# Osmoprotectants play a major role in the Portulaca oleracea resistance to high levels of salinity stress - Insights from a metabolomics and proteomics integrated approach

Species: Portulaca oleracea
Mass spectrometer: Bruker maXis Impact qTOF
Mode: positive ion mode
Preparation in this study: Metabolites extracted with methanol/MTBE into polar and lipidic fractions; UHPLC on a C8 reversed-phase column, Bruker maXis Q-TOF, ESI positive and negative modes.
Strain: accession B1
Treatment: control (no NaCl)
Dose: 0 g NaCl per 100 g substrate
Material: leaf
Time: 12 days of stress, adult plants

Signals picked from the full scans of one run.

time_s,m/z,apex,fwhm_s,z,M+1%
882,900.717,3.4e3,13,-,-
884,699.608,7.1e3,41,-,-
884,717.586,2.8e3,40,1,41
884,715.582,1.1e4,41,-,-
884,694.653,9.6e3,36,-,-
885,701.614,1.8e3,22,-,-
890,644.600,1.9e3,12,-,-
891,927.782,1.9e3,19,-,-
892,906.852,3.0e3,30,1,70
902,932.867,2.1e3,28,-,-
919,302.306,4.7e3,11,-,-
919,585.560,2.3e3,13,1,58
920,877.720,1.8e3,10,-,-
920,892.690,6.5e3,11,1,48
921,601.534,2.8e3,10,-,-
921,873.767,1.8e3,12,-,-
922,891.687,1.1e4,11,-,-
922,870.757,2.0e4,11,1,72
922,875.713,6.2e3,11,1,64
925,489.808,1.9e3,7,-,-
930,901.729,4.7e3,11,-,-
931,917.703,8.9e3,11,1,62
932,896.774,1.7e4,11,1,61
932,902.732,3.9e3,10,1,41
935,796.794,2.3e3,26,-,-
935,1036.873,2.9e3,23,-,-
937,1037.876,2.2e3,22,-,-
939,794.725,1.9e3,20,-,-
941,305.139,8.2e3,831,-,-
943,729.598,1.9e3,27,-,-
944,395.369,1.8e3,49,-,-
946,820.743,2.2e3,30,1,57
947,896.773,1.4e4,10,1,65
948,917.703,6.3e3,11,1,74
948,901.729,3.7e3,10,1,63
949,409.384,4.2e3,50,-,-
949,898.779,3.2e3,10,-,-
952,369.353,1.7e3,30,-,-
960,593.625,1.8e3,12,-,-
962,771.608,2.8e4,11,1,57
